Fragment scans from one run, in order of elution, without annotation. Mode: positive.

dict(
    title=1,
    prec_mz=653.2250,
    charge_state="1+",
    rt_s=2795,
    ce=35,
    mz=[271.0881,272.0739,273.1569,433.1498,434.1345,435.0868,490.4788,491.3149],
    intensity=[1000,742,592,180,229,432,31,82]
)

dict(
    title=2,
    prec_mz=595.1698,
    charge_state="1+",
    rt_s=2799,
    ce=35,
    mz=[301.0963,433.1270,463.1174],
    intensity=[1000,36,390]
)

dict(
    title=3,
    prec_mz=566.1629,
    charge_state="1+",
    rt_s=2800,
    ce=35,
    mz=[271.0714,272.1995,403.2091,433.0698,434.1243],
    intensity=[1000,94,49,517,70]
)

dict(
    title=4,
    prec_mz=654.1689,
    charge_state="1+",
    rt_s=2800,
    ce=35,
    mz=[271.1469,272.1047,273.0733,274.0655,433.0971,434.1029,435.1181,436.1454,491.2560,492.2155],
    intensity=[1000,888,688,215,169,236,408,198,42,31]
)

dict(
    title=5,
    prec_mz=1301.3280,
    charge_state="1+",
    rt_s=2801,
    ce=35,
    mz=[618.9443,708.3228,918.8527,960.1566,1168.8521,1280.8030,1283.5637],
    intensity=[325,274,299,512,299,1000,199]
)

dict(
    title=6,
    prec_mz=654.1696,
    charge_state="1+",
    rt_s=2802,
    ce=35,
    mz=[271.0662,272.0726,273.0810,274.1216,433.1403,434.1524,435.1280,436.1723,490.2126,491.2733],
    intensity=[1000,901,679,126,214,256,442,133,35,85]
)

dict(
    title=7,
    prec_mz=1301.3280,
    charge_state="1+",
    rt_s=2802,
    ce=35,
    mz=[1026.9099,1215.7664],
    intensity=[1000,135]
)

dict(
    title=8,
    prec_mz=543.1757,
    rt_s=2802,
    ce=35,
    mz=[310.1282,469.1625,469.8836,478.0987,478.8837,517.8113,524.4243,526.6776,533.7075,534.3295],
    intensity=[130,324,151,1000,164,140,227,228,763,339]
)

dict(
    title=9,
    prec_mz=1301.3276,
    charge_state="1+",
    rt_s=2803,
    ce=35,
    mz=[840.6168,987.5808,1028.9486,1180.1289],
    intensity=[499,1000,498,748]
)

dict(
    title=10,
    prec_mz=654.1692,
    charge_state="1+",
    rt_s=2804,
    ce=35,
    mz=[271.1144,272.1458,273.0892,274.0814,433.1028,434.0959,435.1218,436.1020,491.1518,492.2219],
    intensity=[1000,880,605,191,136,240,428,177,70,35]
)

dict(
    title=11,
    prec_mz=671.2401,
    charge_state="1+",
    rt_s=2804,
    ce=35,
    mz=[271.0994,272.1018,359.3199,433.0684,434.2373,495.2272,606.6947,651.2303,652.1631,653.4078],
    intensity=[756,322,892,333,373,730,212,213,1000,522]
)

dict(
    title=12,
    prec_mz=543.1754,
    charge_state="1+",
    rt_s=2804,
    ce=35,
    mz=[310.1078,469.3026,478.1417,478.7604,506.9888,524.5157,525.3408,526.4467,527.3095,533.9310],
    intensity=[72,481,1000,171,59,263,149,197,88,791]
)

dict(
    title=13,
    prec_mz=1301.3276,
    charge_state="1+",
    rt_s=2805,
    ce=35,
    mz=[1271.6765],
    intensity=[1000]
)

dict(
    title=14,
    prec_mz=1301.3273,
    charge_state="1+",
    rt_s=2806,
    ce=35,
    mz=[773.8301,920.4281,1227.3644,1240.7435],
    intensity=[853,724,588,1000]
)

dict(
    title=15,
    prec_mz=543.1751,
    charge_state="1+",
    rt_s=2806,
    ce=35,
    mz=[310.2041,469.1295,478.1138,505.1473,506.2182,524.3693,525.3375,526.5615,533.6874,534.4037],
    intensity=[167,268,1000,281,107,276,336,168,390,129]
)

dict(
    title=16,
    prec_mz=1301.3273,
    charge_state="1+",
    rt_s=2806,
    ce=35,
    mz=[524.1688,704.2294,736.2909,848.3868],
    intensity=[643,642,785,1000]
)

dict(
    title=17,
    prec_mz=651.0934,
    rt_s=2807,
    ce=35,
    mz=[271.0627,433.1016,489.2363],
    intensity=[1000,292,38]
)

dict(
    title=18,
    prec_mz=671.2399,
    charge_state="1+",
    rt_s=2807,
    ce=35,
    mz=[271.2333,359.2736,435.2327,451.3381,495.3018,645.2752,651.1700,652.3003,653.1531,654.5106],
    intensity=[205,1000,113,184,369,87,130,355,326,97]
)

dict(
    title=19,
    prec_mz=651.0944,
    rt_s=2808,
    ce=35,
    mz=[271.0529,433.1027,489.1349],
    intensity=[1000,283,36]
)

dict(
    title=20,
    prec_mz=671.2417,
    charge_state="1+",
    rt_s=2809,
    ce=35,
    mz=[359.2635,409.3052,433.2327,434.3081,451.1724,495.2919,589.9859,646.1614,651.0659,652.2995],
    intensity=[1000,52,181,54,59,388,70,61,62,190]
)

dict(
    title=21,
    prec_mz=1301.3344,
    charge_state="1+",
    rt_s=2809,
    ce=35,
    mz=[1284.4955],
    intensity=[1000]
)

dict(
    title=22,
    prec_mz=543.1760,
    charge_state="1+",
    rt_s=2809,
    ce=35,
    mz=[469.5095,478.7657,482.4817,484.2744,506.0592,521.7706,525.7170,526.4122,527.4804,534.7690],
    intensity=[374,833,253,253,302,334,736,593,218,1000]
)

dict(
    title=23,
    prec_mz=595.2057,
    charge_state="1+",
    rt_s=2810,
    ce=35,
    mz=[301.1132,433.1682,463.1899,577.3964],
    intensity=[1000,52,448,59]
)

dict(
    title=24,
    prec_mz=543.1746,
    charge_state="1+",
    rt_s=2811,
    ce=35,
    mz=[381.3955,469.8285,478.9577,482.1732,506.4815,512.9536,525.1282,526.2311,528.0898,534.5276],
    intensity=[331,447,780,261,266,235,365,828,226,1000]
)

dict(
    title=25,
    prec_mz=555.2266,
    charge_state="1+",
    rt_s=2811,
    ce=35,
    mz=[351.2192,393.2103,455.2625,473.2598,483.2806,491.0954,501.2404,509.2580,519.2692,537.2132],
    intensity=[97,75,131,305,122,311,223,82,354,1000]
)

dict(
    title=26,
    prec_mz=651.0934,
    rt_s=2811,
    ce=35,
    mz=[271.0998,433.0505,489.1738],
    intensity=[1000,296,38]
)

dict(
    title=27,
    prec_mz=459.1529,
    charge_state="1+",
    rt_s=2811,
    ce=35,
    mz=[210.9924,235.0123,253.0640,277.1779,319.1559,330.2634,405.1103,423.0605,440.5318,441.3318],
    intensity=[932,581,594,329,387,355,466,499,398,1000]
)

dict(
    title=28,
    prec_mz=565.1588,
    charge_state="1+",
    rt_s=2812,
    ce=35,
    mz=[271.0815,403.2225,433.0781],
    intensity=[1000,39,443]
)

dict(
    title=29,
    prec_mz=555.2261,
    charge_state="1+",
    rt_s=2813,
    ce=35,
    mz=[351.2383,455.3324,473.2460,481.7552,483.1968,491.1047,501.2289,519.2258,536.7343,537.3755],
    intensity=[115,134,375,140,153,352,292,410,161,1000]
)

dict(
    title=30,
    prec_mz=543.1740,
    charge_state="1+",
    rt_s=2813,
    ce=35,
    mz=[381.2172,469.3135,477.9678,478.8953,482.3801,483.6506,525.5042,526.2518,534.4601,535.3499],
    intensity=[480,307,219,510,447,215,540,363,1000,305]
)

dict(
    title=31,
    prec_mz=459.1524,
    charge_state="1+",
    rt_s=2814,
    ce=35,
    mz=[211.0541,235.1666,253.1161,277.1700,319.0656,330.1571,395.1256,405.2116,423.1735,441.1659],
    intensity=[411,308,378,376,384,236,145,413,292,1000]
)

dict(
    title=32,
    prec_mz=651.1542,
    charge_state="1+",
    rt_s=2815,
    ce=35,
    mz=[271.1097,433.0773,489.1413],
    intensity=[1000,284,36]
)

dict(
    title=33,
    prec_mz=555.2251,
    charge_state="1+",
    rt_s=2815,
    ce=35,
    mz=[351.1379,393.2572,455.3059,473.2280,483.3218,491.2820,501.2990,517.6951,519.2453,537.2431],
    intensity=[96,125,128,283,121,186,224,92,344,1000]
)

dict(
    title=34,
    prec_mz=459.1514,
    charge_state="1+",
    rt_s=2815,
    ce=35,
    mz=[211.1786,235.1871,253.1464,277.0777,319.1918,405.1037,423.2555,440.6728,441.3178,450.1820],
    intensity=[467,354,393,356,249,312,353,278,1000,368]
)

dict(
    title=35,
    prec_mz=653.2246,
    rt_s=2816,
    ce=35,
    mz=[271.0880,272.0958,273.0394,433.0916,434.0991,435.1216,491.1491],
    intensity=[1000,723,607,170,248,413,79]
)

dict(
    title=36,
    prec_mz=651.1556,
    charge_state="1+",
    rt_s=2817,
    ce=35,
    mz=[271.0803,433.0888,489.1476],
    intensity=[1000,281,34]
)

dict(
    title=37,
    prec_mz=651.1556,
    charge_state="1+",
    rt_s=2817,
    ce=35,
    mz=[271.0966,433.1095,489.2104],
    intensity=[1000,327,44]
)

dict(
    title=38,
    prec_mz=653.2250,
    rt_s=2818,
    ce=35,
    mz=[271.0768,272.0676,273.0916,433.1087,434.1365,435.1692,490.4205,491.3379,520.3264,521.2906],
    intensity=[1000,791,660,153,176,385,34,68,32,50]
)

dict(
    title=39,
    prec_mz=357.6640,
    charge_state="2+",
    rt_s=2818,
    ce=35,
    mz=[130.0254,317.1900,320.2473,348.1003,349.2088,405.3134,583.3614,584.3602,585.3786,586.3732],
    intensity=[388,269,445,98,885,134,123,63,1000,86]
)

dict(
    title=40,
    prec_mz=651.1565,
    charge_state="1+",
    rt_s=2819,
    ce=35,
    mz=[271.0698,433.1371,489.1563],
    intensity=[1000,270,30]
)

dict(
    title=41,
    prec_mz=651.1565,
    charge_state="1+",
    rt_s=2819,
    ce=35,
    mz=[271.0919,433.1126,489.2347,519.1120],
    intensity=[1000,312,43,46]
)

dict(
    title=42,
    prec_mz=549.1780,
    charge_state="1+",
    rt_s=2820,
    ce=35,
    mz=[343.2192,433.2665,459.2236,487.3686,499.2786,501.2601,503.3489,505.2901,513.2872,531.1766],
    intensity=[102,155,164,88,85,182,155,119,335,1000]
)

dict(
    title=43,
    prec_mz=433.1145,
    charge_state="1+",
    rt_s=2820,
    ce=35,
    mz=[271.0724],
    intensity=[1000]
)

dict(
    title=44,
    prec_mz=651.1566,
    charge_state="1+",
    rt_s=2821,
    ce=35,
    mz=[271.1105,433.0978,489.1673,519.1558],
    intensity=[1000,289,38,47]
)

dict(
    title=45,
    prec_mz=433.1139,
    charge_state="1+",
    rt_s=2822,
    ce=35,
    mz=[271.0619],
    intensity=[1000]
)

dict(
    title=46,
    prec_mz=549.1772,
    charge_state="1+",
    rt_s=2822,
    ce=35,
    mz=[343.1661,433.2635,459.2206,487.3188,499.2964,501.2779,503.3466,505.2712,513.3185,531.1719],
    intensity=[110,159,156,90,89,166,165,105,331,1000]
)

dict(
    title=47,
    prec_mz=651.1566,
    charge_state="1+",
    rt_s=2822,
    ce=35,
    mz=[271.0761,272.0817,273.1432,433.1334,434.1272,435.0922,490.2307,520.1891],
    intensity=[1000,956,177,170,400,85,47,100]
)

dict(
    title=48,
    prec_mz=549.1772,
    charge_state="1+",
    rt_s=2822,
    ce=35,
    mz=[343.1565,433.2206,459.2255,487.3172,501.2176,503.2712,505.2796,513.2735,531.2059,532.2033],
    intensity=[98,151,165,71,182,178,105,273,1000,126]
)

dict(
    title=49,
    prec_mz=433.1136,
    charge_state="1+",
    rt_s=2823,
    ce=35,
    mz=[271.0791],
    intensity=[1000]
)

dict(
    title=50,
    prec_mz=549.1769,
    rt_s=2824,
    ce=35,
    mz=[343.1589,433.2036,459.3352,487.3459,499.2173,501.2361,503.2880,505.2364,513.2261,531.1723],
    intensity=[100,152,164,82,77,166,168,97,323,1000]
)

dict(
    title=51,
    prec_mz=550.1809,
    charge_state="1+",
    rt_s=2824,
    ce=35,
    mz=[343.1680,433.2796,459.2524,487.2228,501.2286,503.3303,505.1403,513.2700,531.1811,532.2106],
    intensity=[82,138,166,74,172,177,119,307,1000,87]
)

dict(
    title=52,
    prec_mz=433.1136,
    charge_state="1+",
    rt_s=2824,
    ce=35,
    mz=[271.0644],
    intensity=[1000]
)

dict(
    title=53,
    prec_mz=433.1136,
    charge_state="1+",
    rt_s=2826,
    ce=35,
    mz=[271.0959],
    intensity=[1000]
)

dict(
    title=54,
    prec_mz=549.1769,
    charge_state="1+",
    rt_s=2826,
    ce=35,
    mz=[343.1895,433.2512,459.2194,487.2248,501.2349,503.2059,505.2859,513.2721,531.1753,532.1827],
    intensity=[94,160,157,82,184,198,116,298,1000,83]
)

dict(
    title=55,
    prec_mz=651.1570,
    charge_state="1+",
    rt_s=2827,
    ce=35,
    mz=[271.0762,272.0780,273.1150,433.1136,434.1524,435.1110,490.2960,520.1948,521.2101],
    intensity=[1000,861,283,130,270,148,31,87,49]
)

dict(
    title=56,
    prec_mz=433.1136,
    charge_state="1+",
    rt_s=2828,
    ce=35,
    mz=[271.1078],
    intensity=[1000]
)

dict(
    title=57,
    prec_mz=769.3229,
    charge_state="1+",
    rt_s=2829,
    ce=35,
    mz=[606.2945,720.9882,732.6845,733.3907,750.6850,751.3591],
    intensity=[36,72,31,245,331,1000]
)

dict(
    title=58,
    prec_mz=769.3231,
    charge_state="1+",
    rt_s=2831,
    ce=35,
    mz=[721.2352,733.2234,751.2440],
    intensity=[93,256,1000]
)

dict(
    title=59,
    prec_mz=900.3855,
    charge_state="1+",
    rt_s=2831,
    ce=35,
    mz=[261.1252,330.1886,580.3549,604.2912,606.3690,716.3331,758.4890,785.4164,813.3514,882.3470],
    intensity=[147,1000,278,159,151,707,149,365,304,221]
)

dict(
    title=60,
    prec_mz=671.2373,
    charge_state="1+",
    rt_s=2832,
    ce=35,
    mz=[359.2199,495.2729,541.4117,584.5273,617.3357,634.4870,635.8328,652.2713,653.2968,662.9781],
    intensity=[258,175,171,214,176,192,209,493,1000,192]
)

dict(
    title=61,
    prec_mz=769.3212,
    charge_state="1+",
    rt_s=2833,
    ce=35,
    mz=[721.3083,733.2496,751.1536],
    intensity=[73,232,1000]
)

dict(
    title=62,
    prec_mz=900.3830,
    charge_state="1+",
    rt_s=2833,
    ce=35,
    mz=[261.0226,330.2213,390.2680,580.3994,606.3674,716.3452,758.4280,785.3195,813.4301,882.4240],
    intensity=[146,1000,154,242,200,671,148,427,276,198]
)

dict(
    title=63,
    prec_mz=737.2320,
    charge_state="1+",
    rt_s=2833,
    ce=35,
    mz=[271.0697,433.0549,575.2075],
    intensity=[1000,614,101]
)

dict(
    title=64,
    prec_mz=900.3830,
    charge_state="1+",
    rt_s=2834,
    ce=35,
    mz=[261.0580,330.2065,331.1811,580.2993,606.2961,716.2651,717.2781,785.3770,813.4036,882.3897],
    intensity=[153,1000,150,228,149,698,179,332,168,202]
)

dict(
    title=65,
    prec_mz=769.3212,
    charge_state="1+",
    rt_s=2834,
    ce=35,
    mz=[721.1492,733.3176,751.1844,752.3204],
    intensity=[40,139,1000,150]
)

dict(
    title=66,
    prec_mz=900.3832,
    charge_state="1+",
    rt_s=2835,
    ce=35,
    mz=[275.2195,330.2047,390.2254,580.3657,606.2836,716.2322,758.4100,785.3875,813.3988,882.4290],
    intensity=[137,1000,140,262,177,709,144,388,258,221]
)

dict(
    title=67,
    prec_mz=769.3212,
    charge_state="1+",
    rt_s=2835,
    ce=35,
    mz=[721.2932,733.2648,739.1594,751.1366,752.3958],
    intensity=[61,175,32,1000,87]
)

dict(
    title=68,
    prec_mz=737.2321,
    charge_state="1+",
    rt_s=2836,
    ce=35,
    mz=[271.1005,433.0720,575.2570],
    intensity=[1000,614,122]
)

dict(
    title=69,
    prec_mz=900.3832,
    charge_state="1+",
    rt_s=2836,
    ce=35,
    mz=[275.0813,330.2200,390.2127,580.3287,716.2767,717.3913,785.3448,813.3759,882.3778,883.4457],
    intensity=[156,1000,165,250,771,191,377,206,216,169]
)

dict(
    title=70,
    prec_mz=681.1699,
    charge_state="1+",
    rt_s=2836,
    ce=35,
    mz=[286.2037,301.0977,463.1740,523.2664],
    intensity=[95,1000,270,36]
)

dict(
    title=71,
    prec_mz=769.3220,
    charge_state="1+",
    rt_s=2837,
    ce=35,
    mz=[721.3513,733.2798,751.1964,752.3594],
    intensity=[46,147,1000,119]
)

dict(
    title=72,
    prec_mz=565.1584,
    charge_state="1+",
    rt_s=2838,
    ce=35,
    mz=[271.1127,403.3035,433.1678],
    intensity=[1000,33,468]
)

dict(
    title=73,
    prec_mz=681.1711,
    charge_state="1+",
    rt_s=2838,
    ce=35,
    mz=[286.1543,301.1334,463.1190,519.1118],
    intensity=[100,1000,283,36]
)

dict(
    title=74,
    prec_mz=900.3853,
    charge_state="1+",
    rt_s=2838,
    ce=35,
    mz=[261.0618,330.1906,331.2519,390.2975,580.3557,716.2645,717.2788,785.3591,813.3355,882.4731],
    intensity=[206,1000,199,162,235,718,205,382,214,178]
)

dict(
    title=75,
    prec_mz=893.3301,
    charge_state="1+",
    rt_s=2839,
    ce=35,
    mz=[437.2646,617.3954,745.7890,746.4288,747.3472,764.2905,802.1190,857.4191,875.3671,881.3365],
    intensity=[145,163,93,429,73,1000,72,88,648,88]
)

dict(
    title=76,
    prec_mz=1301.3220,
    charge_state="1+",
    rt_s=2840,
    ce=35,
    mz=[1085.6996,1282.2794],
    intensity=[1000,667]
)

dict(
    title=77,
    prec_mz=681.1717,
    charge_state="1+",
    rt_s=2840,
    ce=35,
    mz=[258.0885,286.0869,301.0867,463.0948,519.2915],
    intensity=[30,100,1000,286,38]
)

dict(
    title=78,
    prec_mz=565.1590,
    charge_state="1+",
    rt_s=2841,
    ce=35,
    mz=[271.0669,403.2954,433.0865],
    intensity=[1000,35,477]
)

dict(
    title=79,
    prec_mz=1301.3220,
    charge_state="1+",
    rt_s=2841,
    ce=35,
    mz=[480.3069,518.9796,651.0877,1170.6935,1284.8284],
    intensity=[307,489,1000,190,129]
)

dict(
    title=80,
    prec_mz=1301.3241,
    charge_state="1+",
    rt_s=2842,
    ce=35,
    mz=[659.0193,1138.9658],
    intensity=[682,1000]
)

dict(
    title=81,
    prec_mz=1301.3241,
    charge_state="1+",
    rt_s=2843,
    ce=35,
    mz=[651.1412,873.4806,1015.7211,1274.4995],
    intensity=[1000,51,66,62]
)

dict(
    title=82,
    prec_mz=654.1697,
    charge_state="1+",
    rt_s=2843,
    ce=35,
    mz=[271.0561,272.1409,273.0697,274.1208,405.2303,406.2247,519.1790,520.1165,521.0758,522.2255],
    intensity=[332,439,234,156,103,99,95,346,612,1000]
)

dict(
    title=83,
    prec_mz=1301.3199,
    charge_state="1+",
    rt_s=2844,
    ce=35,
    mz=[1105.3778,1257.2314,1283.4929],
    intensity=[1000,766,766]
)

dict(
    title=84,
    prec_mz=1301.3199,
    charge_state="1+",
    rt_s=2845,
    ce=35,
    mz=[519.1553,651.3171,805.1005,1125.3280,1139.4503,1284.4578],
    intensity=[1000,908,140,140,116,139]
)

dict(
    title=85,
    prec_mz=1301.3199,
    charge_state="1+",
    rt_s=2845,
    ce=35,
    mz=[651.3845],
    intensity=[1000]
)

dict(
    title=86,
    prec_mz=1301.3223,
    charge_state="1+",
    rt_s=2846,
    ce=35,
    mz=[518.9913,651.3806,652.2489,783.2761,1128.5732,1216.8427,1284.4805],
    intensity=[798,729,729,1000,933,866,674]
)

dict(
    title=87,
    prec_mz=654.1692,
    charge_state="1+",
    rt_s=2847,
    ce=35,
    mz=[271.0988,272.1516,273.0630,274.1012,404.2507,406.2034,519.2725,520.1326,521.1570,522.2050],
    intensity=[252,503,243,137,68,75,64,232,415,1000]
)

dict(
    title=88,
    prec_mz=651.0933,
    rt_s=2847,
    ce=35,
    mz=[271.1248,403.2064,519.1285],
    intensity=[776,81,1000]
)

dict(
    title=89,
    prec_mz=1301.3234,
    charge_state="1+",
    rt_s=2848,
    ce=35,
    mz=[404.1860,650.9444],
    intensity=[703,1000]
)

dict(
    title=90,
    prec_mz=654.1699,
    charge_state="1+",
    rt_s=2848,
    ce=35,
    mz=[271.1536,272.0804,273.1107,274.1618,404.2141,519.1555,520.1702,521.1302,522.1379,567.9807],
    intensity=[441,522,409,203,44,80,264,368,1000,56]
)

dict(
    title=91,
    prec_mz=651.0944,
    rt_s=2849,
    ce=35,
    mz=[271.1445,403.1867,519.1260],
    intensity=[887,60,1000]
)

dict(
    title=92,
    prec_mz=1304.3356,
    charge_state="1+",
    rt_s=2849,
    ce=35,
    mz=[949.7363,1304.3414],
    intensity=[344,1000]
)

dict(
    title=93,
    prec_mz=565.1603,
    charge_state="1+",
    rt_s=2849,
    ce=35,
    mz=[271.0747,403.2025,433.0898],
    intensity=[1000,49,521]
)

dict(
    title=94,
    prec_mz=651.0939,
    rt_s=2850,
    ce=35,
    mz=[271.0960,403.2553,433.2018,519.1251,565.1782],
    intensity=[1000,46,38,891,40]
)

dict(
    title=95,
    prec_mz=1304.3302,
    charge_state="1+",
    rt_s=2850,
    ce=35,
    mz=[1202.2474],
    intensity=[1000]
)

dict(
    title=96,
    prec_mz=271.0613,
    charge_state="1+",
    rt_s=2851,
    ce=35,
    mz=[119.0392,120.8974,144.9082,152.9482,203.0726,211.0353,225.1055,229.0273,243.1324,253.1044],
    intensity=[72,61,123,1000,154,67,321,397,89,75]
)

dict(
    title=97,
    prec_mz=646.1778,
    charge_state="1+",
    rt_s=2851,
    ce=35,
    mz=[406.4324],
    intensity=[1000]
)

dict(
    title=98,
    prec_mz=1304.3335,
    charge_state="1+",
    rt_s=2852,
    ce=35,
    mz=[1107.3403],
    intensity=[1000]
)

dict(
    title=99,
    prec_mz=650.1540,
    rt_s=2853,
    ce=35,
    mz=[618.7677],
    intensity=[1000]
)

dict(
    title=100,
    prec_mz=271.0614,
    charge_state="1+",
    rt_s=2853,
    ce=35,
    mz=[119.0193,120.8615,145.0124,152.9452,154.0542,203.1264,225.0274,225.9066,229.0638,243.1262],
    intensity=[81,49,111,1000,58,96,343,109,223,118]
)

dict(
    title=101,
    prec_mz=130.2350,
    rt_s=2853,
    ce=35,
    mz=[83.8299],
    intensity=[1000]
)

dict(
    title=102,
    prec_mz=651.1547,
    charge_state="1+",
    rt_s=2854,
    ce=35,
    mz=[271.0775,272.1005,273.0927,434.1723,435.2012,477.1966,519.1802,520.2573,521.1485,567.2289],
    intensity=[930,689,540,33,81,72,173,343,1000,120]
)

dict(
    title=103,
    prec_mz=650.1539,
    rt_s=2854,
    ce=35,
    mz=[632.7226],
    intensity=[1000]
)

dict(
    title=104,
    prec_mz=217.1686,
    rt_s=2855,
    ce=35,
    mz=[88.1325,96.7608,160.9439,171.0247,188.9480,202.0048,208.8661],
    intensity=[375,243,144,243,218,560,1000]
)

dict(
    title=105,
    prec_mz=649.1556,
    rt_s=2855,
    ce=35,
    mz=[350.3085],
    intensity=[1000]
)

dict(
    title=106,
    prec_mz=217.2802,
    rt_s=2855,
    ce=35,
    mz=[161.9136,171.0043,188.1291,199.1623,199.9523,202.0442],
    intensity=[372,834,454,1000,455,287]
)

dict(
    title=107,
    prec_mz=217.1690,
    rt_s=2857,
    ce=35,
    mz=[162.1724,189.1024,199.0897],
    intensity=[460,1000,297]
)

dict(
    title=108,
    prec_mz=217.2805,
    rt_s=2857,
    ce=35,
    mz=[133.1612,199.1971],
    intensity=[768,1000]
)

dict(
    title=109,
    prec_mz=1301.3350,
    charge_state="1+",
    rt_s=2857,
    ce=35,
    mz=[1017.6910,1188.0200],
    intensity=[829,1000]
)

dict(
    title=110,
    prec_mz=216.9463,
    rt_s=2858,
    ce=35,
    mz=[71.9299,172.9268,199.2680],
    intensity=[934,871,1000]
)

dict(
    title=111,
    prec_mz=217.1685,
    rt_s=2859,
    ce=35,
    mz=[118.1744,127.0127,202.3532],
    intensity=[1000,641,928]
)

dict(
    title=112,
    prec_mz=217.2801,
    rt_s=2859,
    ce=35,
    mz=[104.4496,161.1999,173.0914,201.9485],
    intensity=[945,695,1000,895]
)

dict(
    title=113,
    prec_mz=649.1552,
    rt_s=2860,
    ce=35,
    mz=[470.4854],
    intensity=[1000]
)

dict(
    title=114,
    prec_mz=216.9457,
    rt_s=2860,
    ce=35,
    mz=[187.1010,196.0933,202.2053,208.7713],
    intensity=[448,1000,718,811]
)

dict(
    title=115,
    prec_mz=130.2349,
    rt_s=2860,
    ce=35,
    mz=[83.8426],
    intensity=[1000]
)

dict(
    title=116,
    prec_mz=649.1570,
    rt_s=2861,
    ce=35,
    mz=[576.1299],
    intensity=[1000]
)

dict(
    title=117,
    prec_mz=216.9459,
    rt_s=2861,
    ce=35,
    mz=[188.9150,195.3471,201.9962,208.6299],
    intensity=[481,605,1000,322]
)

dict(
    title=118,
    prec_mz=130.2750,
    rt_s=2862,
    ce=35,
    mz=[83.8306],
    intensity=[1000]
)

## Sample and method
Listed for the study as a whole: Petroselinum crispum, blank sample
Instrument: LTQ-FT (Thermo Fisher Scientific)
Sample: treatment: cultivation shelf grown, 34S labeled; organism: Petroselinum crispum; tissue: root; cultivar: Paramount
Study: LC-MS analysis of parsley
